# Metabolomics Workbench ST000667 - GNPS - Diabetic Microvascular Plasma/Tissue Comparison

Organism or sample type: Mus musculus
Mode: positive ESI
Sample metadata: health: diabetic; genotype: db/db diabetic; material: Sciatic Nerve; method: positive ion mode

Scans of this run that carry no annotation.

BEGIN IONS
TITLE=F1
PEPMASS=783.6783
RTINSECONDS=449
262.253 17
263.258 12
264.269 138
265.272 98
282.279 13
573.573 14
584.577 22
585.579 110
587.592 19
589.565 15
602.582 64
603.589 386
620.599 14
621.599 52
764.637 19
765.640 999
END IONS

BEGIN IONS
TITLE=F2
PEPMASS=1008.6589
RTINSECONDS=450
184.073 112
772.620 30
813.679 109
814.681 999
948.612 15
END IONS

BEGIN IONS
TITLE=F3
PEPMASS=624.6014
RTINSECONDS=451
59.063 189
111.117 5
135.114 6
219.207 9
237.224 16
264.273 45
281.058 6
282.276 6
326.272 6
353.269 270
379.284 55
519.436 19
547.450 6
547.474 137
548.544 38
576.569 6
588.572 40
589.502 36
589.524 7
606.578 50
606.597 14
607.514 16
624.604 999
END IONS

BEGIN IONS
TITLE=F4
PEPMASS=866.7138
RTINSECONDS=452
59.064 42
184.074 60
262.253 14
264.268 30
610.592 42
612.610 6
628.602 166
646.613 24
790.654 353
808.664 99
863.929 14
866.711 999
END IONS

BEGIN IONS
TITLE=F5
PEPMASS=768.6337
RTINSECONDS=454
184.075 6
213.115 13
236.237 18
250.253 26
264.266 70
361.270 27
361.285 12
362.298 17
363.279 21
390.274 13
407.304 13
408.308 7
573.531 31
574.530 127
574.566 21
576.558 21
576.581 11
577.524 11
588.543 11
588.569 209
590.575 16
606.581 73
627.511 16
627.549 81
627.581 16
768.629 999
END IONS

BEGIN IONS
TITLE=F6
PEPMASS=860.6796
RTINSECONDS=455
184.073 115
675.608 20
800.036 12
802.625 999
860.679 325
END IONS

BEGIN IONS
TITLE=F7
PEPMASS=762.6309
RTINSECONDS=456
135.117 27
184.074 279
185.078 27
195.035 36
313.274 130
314.279 141
315.283 44
339.288 999
340.293 38
392.294 214
462.298 27
480.308 622
563.537 123
564.540 149
565.547 362
577.513 81
581.534 31
581.595 35
582.553 130
582.601 35
583.559 243
589.543 21
598.608 22
600.607 56
621.552 25
621.575 73
704.564 82
730.575 836
END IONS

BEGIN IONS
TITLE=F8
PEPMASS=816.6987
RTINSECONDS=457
59.063 12
184.074 89
185.077 22
186.078 19
307.300 14
490.328 9
578.592 24
589.555 142
596.596 63
631.572 13
758.605 244
816.692 999
END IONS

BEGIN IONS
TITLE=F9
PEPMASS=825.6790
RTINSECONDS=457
184.074 230
262.254 68
264.269 51
598.590 13
610.591 108
612.609 17
628.602 361
631.600 10
642.549 10
646.612 58
684.597 32
790.654 907
807.663 30
808.663 644
825.681 999
END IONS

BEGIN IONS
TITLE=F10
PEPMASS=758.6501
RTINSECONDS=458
266.282 23
284.294 48
302.303 19
307.301 27
312.325 31
560.578 20
571.545 11
578.584 614
589.553 160
594.694 12
596.595 999
740.633 15
758.643 778
END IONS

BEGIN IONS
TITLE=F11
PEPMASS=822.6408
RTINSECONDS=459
86.099 5
184.074 115
264.267 7
321.310 10
330.282 11
395.349 6
549.477 14
577.515 10
612.607 23
630.612 15
652.593 28
681.530 8
681.577 150
681.627 11
750.573 12
776.574 18
792.636 16
795.669 18
805.646 8
809.661 60
811.083 8
813.682 134
813.716 22
814.698 12
822.633 999
END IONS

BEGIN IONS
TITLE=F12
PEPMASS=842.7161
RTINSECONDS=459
184.074 312
185.070 39
186.077 39
645.609 469
657.576 999
784.598 398
END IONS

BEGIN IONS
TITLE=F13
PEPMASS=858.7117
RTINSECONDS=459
184.074 102
195.031 12
195.040 59
594.384 33
659.586 34
661.577 17
661.610 250
673.608 999
800.621 82
800.655 325
800.679 19
800.706 25
813.656 76
823.658 141
858.702 124
END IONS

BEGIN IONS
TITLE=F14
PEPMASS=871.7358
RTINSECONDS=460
184.074 178
795.671 10
813.682 999
871.734 126
END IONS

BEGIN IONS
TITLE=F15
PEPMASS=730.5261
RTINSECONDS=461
95.087 10
121.101 17
135.117 25
149.132 13
247.242 22
265.252 43
289.288 15
294.316 73
307.300 108
308.294 27
312.326 12
338.207 20
339.289 999
392.291 828
419.255 11
448.316 16
462.297 148
466.327 46
571.540 19
589.553 536
712.562 78
728.221 30
END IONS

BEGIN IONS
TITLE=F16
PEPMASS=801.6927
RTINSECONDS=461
184.073 402
264.270 33
265.272 37
282.275 21
294.316 29
307.304 41
339.290 118
392.292 66
589.551 22
589.585 13
602.592 19
603.584 80
604.604 86
620.594 110
621.597 653
622.610 191
638.600 143
638.632 33
639.609 999
783.621 20
783.654 93
784.655 160
END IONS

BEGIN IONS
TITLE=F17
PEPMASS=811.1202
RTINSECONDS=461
262.252 14
264.258 11
266.285 44
284.294 67
347.327 22
605.622 12
612.604 21
626.584 13
627.566 17
627.588 81
627.642 17
628.592 25
630.615 837
648.629 999
669.559 13
751.573 129
792.660 187
END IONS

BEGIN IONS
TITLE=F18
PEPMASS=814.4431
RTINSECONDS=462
86.098 21
125.000 45
184.073 999
185.076 81
795.665 37
796.673 31
812.071 21
END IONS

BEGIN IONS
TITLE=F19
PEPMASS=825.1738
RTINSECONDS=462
184.073 604
185.064 12
185.076 34
551.509 19
612.599 20
613.595 20
652.598 238
653.600 25
683.596 594
684.586 14
684.612 42
776.585 284
777.601 314
790.670 15
796.680 23
806.646 89
811.067 31
813.683 999
814.687 886
825.176 15
END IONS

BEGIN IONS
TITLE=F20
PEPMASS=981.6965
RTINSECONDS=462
184.073 152
787.663 999
981.692 201
END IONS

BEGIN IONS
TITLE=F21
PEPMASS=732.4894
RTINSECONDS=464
121.101 15
135.117 16
248.245 12
265.252 18
266.256 19
294.315 39
295.319 45
296.321 15
307.300 40
308.302 61
309.304 36
339.289 672
340.293 999
341.296 510
392.292 318
393.295 459
394.298 247
462.297 26
463.300 55
464.302 42
467.332 17
468.333 13
573.549 12
589.554 43
590.556 133
591.560 432
714.567 60
730.230 20
END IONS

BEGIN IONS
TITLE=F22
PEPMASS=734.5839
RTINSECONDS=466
184.076 18
295.317 6
309.305 9
339.289 41
339.300 8
340.294 88
341.296 107
342.297 94
343.299 35
392.292 13
393.294 56
394.297 58
395.302 52
396.306 11
464.300 12
466.309 8
468.323 9
591.536 7
591.569 76
592.569 96
593.575 384
715.569 5
734.584 999
END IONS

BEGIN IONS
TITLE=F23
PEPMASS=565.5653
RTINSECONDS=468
195.049 150
249.191 75
250.192 76
281.295 190
282.280 407
299.306 83
309.326 63
310.308 528
327.330 65
463.408 77
464.414 26
464.432 26
520.463 405
520.484 573
548.455 112
548.478 276
548.497 56
565.562 999
END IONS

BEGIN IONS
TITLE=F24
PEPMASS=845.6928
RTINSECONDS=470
184.073 326
185.078 96
186.078 68
264.270 34
265.271 36
618.606 27
628.599 21
629.604 56
630.607 189
632.627 25
646.609 36
647.613 60
648.618 236
659.594 20
660.597 149
665.630 15
666.634 46
787.667 107
809.667 38
810.669 999
827.680 23
828.676 633
842.661 25
842.946 19
END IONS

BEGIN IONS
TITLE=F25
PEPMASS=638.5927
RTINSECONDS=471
109.100 21
135.111 46
252.267 55
263.239 32
264.269 395
282.273 12
313.281 61
337.281 27
338.275 95
339.275 50
339.301 45
340.294 95
341.265 54
341.285 18
341.295 62
356.354 46
379.303 29
393.304 49
519.452 50
590.579 47
601.520 24
602.548 24
602.583 320
603.528 702
618.637 12
620.594 999
621.526 37
621.546 98
END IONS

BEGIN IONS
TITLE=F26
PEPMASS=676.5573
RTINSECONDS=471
95.087 14
161.130 27
263.236 34
263.253 15
377.270 136
379.280 309
381.299 149
405.293 135
407.308 93
571.466 156
571.484 22
599.507 216
616.172 23
659.466 48
659.504 36
669.038 36
676.548 999
END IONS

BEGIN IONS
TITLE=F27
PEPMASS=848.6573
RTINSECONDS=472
184.073 131
185.078 15
661.605 11
662.618 13
663.617 83
789.676 75
790.682 748
848.651 999
END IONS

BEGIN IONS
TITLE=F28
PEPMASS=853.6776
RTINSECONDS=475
184.073 20
263.262 12
264.268 29
265.271 22
282.287 11
290.287 25
291.288 27
643.622 64
654.616 69
655.621 274
657.638 15
672.619 62
673.628 332
690.618 13
691.646 38
794.566 33
794.602 31
835.679 999
836.682 45
853.683 875
END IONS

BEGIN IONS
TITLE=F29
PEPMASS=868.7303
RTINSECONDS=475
59.064 132
184.074 557
264.269 123
612.605 125
630.616 451
648.625 72
792.668 999
810.678 262
865.919 69
END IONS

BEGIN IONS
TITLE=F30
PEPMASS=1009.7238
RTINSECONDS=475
184.074 129
264.263 12
630.616 12
792.668 21
815.695 999
868.664 15
1009.725 217
END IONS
